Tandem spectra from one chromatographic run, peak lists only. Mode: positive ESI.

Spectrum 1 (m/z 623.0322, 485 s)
m/z;rel. int.
269.921;4.0
287.935;3.9
289.931;6.1
291.926;4.6
331.943;10.6
351.951;6.6
353.944;4.6
373.957;5.1
393.964;18.8
413.970;13.7
415.965;12.2
455.984;16.5
457.978;6.0
475.990;19.5
477.986;33.2
478.983;4.4
540.004;88.1
541.008;10.1
558.015;31.5
623.032;100.0

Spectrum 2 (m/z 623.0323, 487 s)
m/z;rel. int.
269.922;4.7
289.931;5.1
290.914;4.3
329.948;4.1
331.944;10.0
333.939;3.6
351.950;7.6
393.963;20.2
395.960;4.8
413.970;10.3
415.966;13.2
455.983;18.6
457.979;6.2
475.989;19.6
477.986;30.8
540.004;89.7
541.009;8.4
558.015;29.7
623.031;100.0

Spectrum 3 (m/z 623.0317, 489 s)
m/z;rel. int.
289.930;5.4
291.926;3.5
331.944;8.3
351.952;7.5
353.945;4.5
393.964;19.4
395.959;3.8
413.971;10.7
415.966;9.2
455.982;15.4
457.979;4.7
475.990;17.4
477.986;33.0
540.004;80.8
541.007;9.8
558.016;25.3
559.018;3.5
623.032;100.0

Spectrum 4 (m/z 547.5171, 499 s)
m/z;rel. int.
210.167;100.0
211.170;12.5
227.195;18.1
228.196;3.0
530.495;4.5
531.491;3.3
547.512;3.0

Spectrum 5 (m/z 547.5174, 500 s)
m/z;rel. int.
184.866;3.2
210.166;100.0
211.171;12.3
227.194;27.2
228.196;3.5
284.801;2.6
530.491;4.8

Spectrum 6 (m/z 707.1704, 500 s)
m/z;rel. int.
184.869;5.7
200.934;2.3
202.879;1.4
224.047;1.3
226.935;2.0
242.832;1.3
284.802;2.3
286.804;1.5
294.850;1.3
299.049;1.6
336.918;1.7
346.781;1.9
352.791;1.4
355.054;1.8
357.061;2.4
437.188;1.1
443.308;1.5
705.465;1.7
707.171;100.0

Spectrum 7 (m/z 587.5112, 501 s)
m/z;rel. int.
80.914;3.7
107.936;3.7
140.045;4.4
184.868;22.3
201.069;3.6
250.162;100.0
251.166;15.4
282.871;3.5
284.804;16.6
285.799;3.8
346.780;7.7
347.778;3.3
421.341;3.7
455.983;4.3
558.009;8.6

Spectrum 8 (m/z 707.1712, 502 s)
m/z;rel. int.
184.868;1.7
200.935;0.9
223.045;0.9
224.046;0.7
226.028;0.5
281.037;1.0
284.803;1.6
284.997;0.7
285.797;0.7
285.996;0.7
286.995;1.1
297.070;0.5
299.052;1.2
355.060;1.3
356.061;1.6
357.058;2.4
358.055;0.5
359.025;0.6
360.016;0.8
361.025;0.9
429.077;0.6
431.076;1.1
707.171;100.0

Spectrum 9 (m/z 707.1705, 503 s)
m/z;rel. int.
80.917;2.5
184.867;12.0
200.933;7.5
216.903;2.2
225.045;2.7
226.935;2.9
242.835;2.2
284.805;4.0
286.798;2.0
336.919;2.9
342.758;2.5
346.780;2.3
384.926;2.0
551.331;3.7
705.486;2.8
707.170;100.0

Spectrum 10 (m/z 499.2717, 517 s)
m/z;rel. int.
90.944;8.1
107.937;9.3
158.940;6.8
162.882;12.3
184.866;42.6
252.858;7.3
284.801;13.4
285.802;4.2
324.799;4.8
497.384;6.7
499.271;100.0

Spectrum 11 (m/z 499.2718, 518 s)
m/z;rel. int.
90.943;3.3
158.939;3.6
162.884;2.7
184.867;12.2
185.870;2.2
190.884;1.7
226.929;1.7
252.864;3.9
284.803;11.7
285.799;2.4
346.779;3.7
497.285;2.2
499.272;100.0

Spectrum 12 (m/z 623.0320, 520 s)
m/z;rel. int.
269.923;3.7
289.930;5.4
331.942;9.7
351.949;8.1
393.964;20.0
413.970;11.6
415.966;11.2
455.983;17.9
457.979;6.4
475.989;17.1
477.985;34.3
540.004;87.1
541.006;9.4
558.016;29.5
623.031;100.0

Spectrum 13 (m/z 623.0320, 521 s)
m/z;rel. int.
125.963;3.4
289.930;6.1
290.917;3.8
331.944;9.0
333.937;3.9
351.951;6.6
352.937;3.5
353.946;3.7
393.963;19.6
413.970;11.5
415.967;10.0
455.982;17.6
457.978;5.0
475.989;18.3
477.985;29.7
478.988;3.4
540.003;80.5
541.006;10.5
558.016;25.5
559.018;3.6
623.032;100.0

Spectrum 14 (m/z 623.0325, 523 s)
m/z;rel. int.
289.932;5.1
291.926;3.9
331.944;11.2
351.951;6.3
393.964;18.6
413.970;12.7
415.966;10.0
455.983;13.3
457.980;4.6
475.990;15.8
477.985;30.8
540.004;80.8
541.006;6.7
558.015;22.6
559.015;3.8
623.032;100.0

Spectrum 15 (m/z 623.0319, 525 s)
m/z;rel. int.
269.921;3.9
289.931;7.0
290.913;4.2
331.943;10.5
351.950;7.9
353.944;4.2
393.964;22.9
413.970;10.9
415.966;11.5
455.982;19.2
457.979;5.6
475.990;20.3
477.985;37.7
540.004;85.2
541.007;10.9
558.014;28.5
623.033;100.0

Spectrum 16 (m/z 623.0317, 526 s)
m/z;rel. int.
287.935;3.6
289.931;5.0
291.926;3.6
331.943;10.6
351.953;8.3
393.962;19.7
413.970;13.3
415.965;11.3
455.982;15.3
457.979;3.7
475.989;17.6
477.986;31.7
478.990;4.4
540.004;81.9
541.007;9.4
558.016;24.6
623.031;100.0

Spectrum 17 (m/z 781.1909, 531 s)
m/z;rel. int.
170.011;0.9
184.865;0.9
218.900;0.8
223.049;1.6
224.048;1.1
226.931;0.8
268.978;0.9
281.040;0.8
283.035;0.9
284.801;3.5
284.996;1.8
299.051;2.5
300.045;1.2
301.050;2.0
302.055;0.7
342.763;2.0
352.791;1.8
353.794;1.1
355.065;2.5
356.058;1.8
357.058;3.0
358.058;1.3
359.026;1.3
360.017;0.9
373.089;1.7
430.082;0.7
431.092;0.8
781.191;100.0

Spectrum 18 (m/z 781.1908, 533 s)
m/z;rel. int.
184.867;7.3
216.905;6.1
226.935;11.6
252.861;4.9
254.883;3.9
281.039;3.7
284.801;7.6
285.799;10.0
299.047;7.1
302.811;4.9
342.763;6.6
346.775;3.6
352.793;7.1
355.066;5.7
356.058;7.6
357.061;3.5
358.061;4.4
402.721;3.3
410.752;4.1
597.878;4.1
779.538;4.8
781.189;100.0

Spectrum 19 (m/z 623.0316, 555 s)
m/z;rel. int.
287.935;4.5
289.930;6.9
329.948;4.2
331.943;11.5
351.952;7.4
373.958;3.9
393.963;17.4
413.971;12.1
415.965;13.2
416.956;3.8
455.984;19.4
457.978;6.8
475.989;19.7
477.984;35.0
540.003;90.5
541.005;12.6
558.015;28.4
623.032;100.0

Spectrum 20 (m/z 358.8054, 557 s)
m/z;rel. int.
184.868;100.0
190.879;58.2
191.016;52.0

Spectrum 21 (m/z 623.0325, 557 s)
m/z;rel. int.
269.925;4.0
289.928;7.5
291.923;4.5
331.943;10.8
333.941;4.3
351.951;10.0
353.943;5.1
373.958;4.5
391.971;3.9
393.963;19.9
395.961;3.7
413.973;14.8
415.969;10.3
455.982;17.8
457.979;6.2
475.991;20.9
477.987;38.3
540.004;87.7
541.009;10.4
558.016;31.8
623.031;100.0

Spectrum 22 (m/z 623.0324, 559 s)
m/z;rel. int.
290.914;5.5
331.942;10.0
351.951;7.7
353.945;4.3
393.965;18.7
395.958;3.9
413.969;8.5
415.965;12.6
455.982;15.6
457.978;5.5
475.989;18.0
477.986;28.6
478.985;4.1
540.005;83.0
541.009;13.2
558.013;26.0
559.014;4.4
623.032;100.0

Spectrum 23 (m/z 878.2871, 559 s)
m/z;rel. int.
136.974;10.5
158.941;6.9
190.874;5.8
200.931;9.3
210.997;5.9
216.902;6.6
226.936;6.7
233.181;6.6
239.076;10.2
285.025;8.0
299.052;7.7
352.787;7.4
355.058;19.2
359.048;37.8
360.053;7.6
361.053;8.4
371.094;13.5
433.073;56.9
434.068;9.5
435.067;6.5
467.098;33.1
468.096;14.6
469.095;9.6
541.119;100.0
542.120;56.1
543.116;46.1
544.117;10.8
615.140;15.1

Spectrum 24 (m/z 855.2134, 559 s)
m/z;rel. int.
158.940;2.6
190.881;3.6
216.904;2.7
223.049;1.9
226.933;3.0
283.040;1.8
284.797;3.1
284.996;4.9
285.995;2.3
299.052;6.6
300.053;3.8
343.003;2.0
355.060;12.2
356.063;7.9
357.059;11.4
358.061;3.4
359.021;4.9
360.025;3.1
362.012;1.9
371.091;6.9
373.090;3.0
375.079;2.0
429.077;3.1
430.087;2.0
431.080;1.8
445.120;1.8
447.115;2.0
855.210;100.0

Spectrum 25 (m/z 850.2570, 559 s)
m/z;rel. int.
73.012;8.2
167.035;7.4
216.904;14.9
223.046;31.4
224.046;7.6
239.079;8.9
281.035;11.7
284.801;7.3
284.998;20.0
297.067;13.0
299.048;47.1
300.050;10.8
341.009;7.1
355.061;100.0
356.062;52.9
357.059;15.4
358.061;11.7
359.019;26.8
360.022;12.5
361.021;13.3
371.092;37.2
372.092;12.6
373.081;7.3
429.082;22.6
431.082;14.0
445.115;17.9
446.115;7.7
615.581;8.0

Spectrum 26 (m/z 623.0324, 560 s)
m/z;rel. int.
125.963;3.8
287.936;4.5
289.929;6.3
290.915;3.8
311.937;4.0
331.941;10.9
351.950;9.7
353.949;3.6
373.954;3.8
393.963;19.8
395.962;3.8
413.971;12.2
415.965;11.7
455.984;19.0
457.979;6.8
475.989;21.5
477.984;36.1
540.004;85.3
541.007;9.6
558.018;27.5
623.032;100.0

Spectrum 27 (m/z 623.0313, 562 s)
m/z;rel. int.
269.923;5.8
287.935;4.0
289.931;5.4
331.943;10.0
333.937;4.5
351.951;10.1
353.945;5.3
373.959;4.7
393.965;21.8
413.971;12.7
415.966;13.8
455.982;16.6
457.981;6.5
475.991;18.6
477.984;35.8
478.987;4.3
540.004;90.6
541.008;12.1
558.017;24.8
559.020;4.1
623.032;100.0

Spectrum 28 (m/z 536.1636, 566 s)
m/z;rel. int.
147.040;14.6
149.020;32.8
167.033;25.8
169.031;3.8
184.865;3.7
221.064;6.0
223.045;9.9
225.026;8.0
239.080;11.1
281.037;47.1
282.040;14.2
282.266;21.1
283.031;5.8
283.269;5.6
299.050;100.0
300.051;29.1
301.048;20.6
326.953;9.2
341.011;3.7
344.966;24.6
345.967;7.4
346.965;5.3
359.020;10.6
360.021;5.5
361.014;4.7
415.031;26.0
416.029;8.2
417.025;8.2

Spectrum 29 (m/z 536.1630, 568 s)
m/z;rel. int.
73.010;5.3
147.041;11.1
148.040;4.2
149.020;36.0
150.020;5.7
167.033;25.3
168.035;3.1
221.065;6.2
223.046;9.5
225.024;4.2
239.078;9.4
281.037;39.0
282.040;12.7
282.268;9.9
283.029;7.5
299.050;100.0
300.053;23.7
301.046;16.0
326.955;8.2
341.010;5.4
344.966;21.7
345.967;6.8
346.963;5.5
359.019;15.9
360.018;5.0
415.031;18.8
416.031;7.6
417.032;4.8

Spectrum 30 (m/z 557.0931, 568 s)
m/z;rel. int.
80.914;55.4
90.944;70.8
158.940;100.0
162.974;66.8
172.996;38.3
184.872;71.4
216.908;82.3
217.060;48.0
226.934;83.4
254.232;97.7
254.967;47.4
284.804;50.9
555.244;38.3
557.097;58.3

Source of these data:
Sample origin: Cyanobacteria
Acquired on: maXis
Method: C18 reversed phase, ESI, maXis Q-TOF
Project: Cyanobacteria extracts and fractions - LC-MSMS
